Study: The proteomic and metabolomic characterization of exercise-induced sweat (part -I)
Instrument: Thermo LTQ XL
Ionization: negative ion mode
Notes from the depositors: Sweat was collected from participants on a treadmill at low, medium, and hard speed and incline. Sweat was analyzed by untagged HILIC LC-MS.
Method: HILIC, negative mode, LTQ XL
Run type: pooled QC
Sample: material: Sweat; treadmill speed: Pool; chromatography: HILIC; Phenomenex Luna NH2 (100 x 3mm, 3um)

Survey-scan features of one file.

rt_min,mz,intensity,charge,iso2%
0.11,186.817,2.9e4,-,-
0.21,193.055,3.9e4,-,-
0.22,128.960,3.9e4,-,-
0.24,129.056,3.0e4,-,-
0.26,137.010,3.1e4,-,-
0.27,128.960,3.7e4,-,-
0.31,186.821,2.9e4,-,-
0.31,186.793,2.9e4,-,-
0.36,186.802,2.5e4,-,-
0.37,100.961,4.2e4,-,-
0.40,128.960,3.7e4,-,-
0.40,129.056,3.0e4,-,-
0.48,193.055,2.8e4,-,-
0.55,337.206,3.4e4,-,-
0.56,309.175,2.3e5,-,-
0.56,353.201,8.3e4,-,-
0.56,279.164,5.4e4,-,-
0.56,251.133,4.9e4,-,-
0.56,265.149,1.9e6,1,3
0.56,293.180,1.5e5,-,-
0.58,187.043,2.3e6,1,-
0.58,186.046,5.9e5,-,-
0.60,325.185,2.1e5,1,-
0.60,339.201,8.9e4,-,-
0.61,311.169,3.3e5,1,-
0.61,126.906,4.1e4,-,-
0.61,297.154,2.1e5,-,-
0.62,391.235,1.7e5,-,-
0.62,329.235,3.8e4,-,-
0.63,184.073,1.5e5,-,-
0.63,100.961,3.4e4,-,-
0.63,257.070,3.9e4,-,-
0.63,193.054,2.9e4,-,-
0.64,335.172,1.4e5,-,-
0.64,112.986,1.1e6,-,-
0.64,158.992,4.5e4,-,-
0.65,201.113,6.6e4,-,-
0.65,187.098,7.6e4,-,-
0.66,132.869,8.2e4,-,-
0.66,223.799,8.0e4,-,-
0.66,211.062,4.6e4,-,-
0.66,134.866,5.5e4,-,-
0.67,179.057,4.3e4,-,-
0.67,110.976,1.6e5,-,-
0.67,146.966,2.2e5,-,-
0.67,115.004,5.5e4,-,-
0.69,165.020,3.4e4,-,-
0.69,107.994,1.0e5,-,-
0.69,250.130,5.5e4,-,-
0.69,124.985,8.0e4,-,-
0.70,267.120,3.8e4,-,-
0.71,114.020,2.5e4,-,-
0.72,133.992,3.9e4,-,-
0.74,204.125,6.9e4,-,-
0.76,186.806,3.0e4,-,-
0.76,257.072,3.4e4,-,-
0.76,188.046,3.1e4,-,-
0.77,138.039,1.3e5,-,-
0.79,137.036,1.8e6,-,-
0.79,218.961,2.9e5,-,-
0.79,216.962,2.3e5,-,-
0.79,145.052,3.8e4,-,-
0.80,200.032,3.7e4,-,-
0.80,257.069,3.6e4,-,-
0.80,143.036,5.9e4,-,-
0.80,128.960,3.7e4,-,-
0.81,295.060,4.3e4,-,-
0.81,173.009,3.2e4,-,-
0.81,124.925,2.7e5,-,-
0.81,272.944,7.2e4,-,-
0.81,270.947,6.9e4,-,-
0.82,126.923,2.3e5,-,-
0.84,137.025,2.5e5,-,-
0.85,189.058,3.9e4,-,-
0.85,103.004,8.7e4,-,-
0.86,226.997,3.5e4,-,-
0.86,173.010,3.3e4,-,-
0.86,204.125,2.0e4,-,-
0.87,157.015,9.2e5,1,-
0.87,113.025,5.5e5,-,-
0.87,131.036,2.6e5,-,-
0.87,112.017,2.7e4,-,-
0.88,129.056,3.2e5,-,-
0.88,247.042,4.0e4,-,-
0.88,117.056,3.2e5,-,-
0.89,193.054,6.5e4,-,-
0.89,163.062,4.1e4,-,-
0.90,128.960,4.5e4,-,-
0.90,257.071,1.2e5,-,-
0.91,115.041,4.8e5,-,-
0.91,209.067,1.2e5,-,-
0.91,135.031,6.5e4,-,-
0.91,199.038,7.0e4,-,-
0.91,171.067,4.8e4,-,-
0.93,100.962,7.6e4,-,-
0.93,117.020,3.8e6,1,-
0.95,186.798,2.8e4,-,-
1.01,103.041,1.0e5,-,-
1.03,193.055,2.9e4,-,-
1.04,137.025,2.2e4,-,-
1.06,202.109,4.7e4,-,-
1.07,151.027,2.9e4,-,-
1.11,205.024,5.7e4,-,-
1.12,137.036,6.8e6,1,-
1.12,183.042,8.1e5,1,-
1.14,186.810,4.3e4,-,-
1.15,173.013,3.5e5,-,-
1.16,188.094,1.1e5,-,-
1.16,187.043,1.5e6,1,-
1.16,186.046,4.1e5,-,-
1.16,221.013,1.5e5,-,-
1.16,175.010,1.0e5,-,-
1.17,133.015,6.8e4,-,-
1.18,195.812,2.0e5,-,-
1.20,179.057,7.3e6,1,-
1.20,227.068,5.8e5,-,-
1.20,197.808,2.7e5,-,-
1.21,135.031,1.3e7,1,-
1.22,125.002,2.7e6,-,-
1.22,126.999,8.7e5,-,-
1.22,188.046,9.3e4,-,-
1.23,183.041,7.0e4,-,-
1.25,133.015,1.2e5,-,-
1.35,138.039,3.3e4,-,-
1.35,247.042,4.1e4,-,-
1.35,248.979,3.8e4,-,-
1.36,106.923,3.3e4,-,-
1.37,175.010,4.0e4,-,-
1.38,116.004,3.3e4,-,-
1.39,173.013,1.4e5,-,-
1.39,215.033,2.8e5,-,-
1.39,217.030,9.0e4,-,-
1.39,179.056,3.4e4,-,-
1.40,303.981,4.5e4,-,-
1.41,248.980,4.6e4,-,-
1.41,128.979,3.8e4,-,-
1.41,175.010,3.8e4,-,-
1.42,193.980,7.2e4,-,-
1.42,354.986,5.1e4,-,-
1.42,186.813,2.5e4,-,-
1.43,197.973,4.9e4,-,-
1.43,126.005,3.6e4,-,-
1.44,108.920,5.2e4,-,-
1.44,356.981,5.0e4,-,-
1.44,140.976,4.3e5,-,-
1.44,142.973,4.2e5,-,-
1.44,144.970,1.3e5,-,-
1.44,125.947,1.2e5,-,-
1.44,123.950,1.1e5,-,-
1.44,407.990,4.8e4,-,-
1.44,409.987,4.7e4,-,-
1.44,411.986,3.0e4,-,-
1.45,301.983,6.8e4,-,-
1.45,106.923,5.6e4,-,-
1.45,127.944,3.9e4,-,-
1.45,195.976,9.0e4,-,-
1.45,126.981,7.1e4,-,-
1.45,462.991,4.6e4,-,-
1.45,107.994,2.6e4,-,-
1.46,128.978,2.6e4,-,-
1.46,164.012,9.3e4,-,-
1.48,132.031,4.4e4,-,-
1.49,133.015,7.1e5,1,-
1.49,135.030,5.1e5,-,-
1.49,128.036,3.4e5,-,-
1.49,231.033,5.0e4,-,-
1.49,115.004,4.2e4,-,-
1.49,247.041,5.8e4,-,-
1.49,183.042,3.6e4,-,-
1.49,241.120,5.8e4,-,-
1.49,179.057,5.3e4,-,-
1.49,117.997,5.2e4,-,-
1.49,138.039,3.3e4,-,-
1.51,187.043,3.0e5,-,-
1.51,186.046,7.6e4,-,-
1.51,102.957,3.5e4,-,-
1.52,100.961,4.1e4,-,-
1.55,160.062,1.0e5,-,-
1.60,129.056,3.6e4,-,-
1.67,227.104,1.8e5,-,-
1.67,263.081,6.7e4,-,-
1.68,183.042,2.3e4,-,-
1.70,247.041,3.0e4,-,-
1.71,257.071,3.3e4,-,-
1.72,115.040,2.9e4,-,-
1.74,175.025,3.5e5,1,-
1.79,129.056,3.1e4,-,-
1.79,257.069,2.9e4,-,-
1.83,128.960,2.9e4,-,-
1.88,190.073,3.3e4,-,-
1.92,247.041,4.0e4,-,-
1.96,257.070,4.0e4,-,-
1.96,186.821,3.3e4,-,-
2.00,186.802,3.1e4,-,-
2.00,128.960,3.1e4,-,-
2.01,247.041,4.8e4,-,-
2.01,186.820,2.6e4,-,-
2.05,129.056,3.2e4,-,-
2.06,145.015,1.0e5,-,-
2.06,133.015,3.5e4,-,-
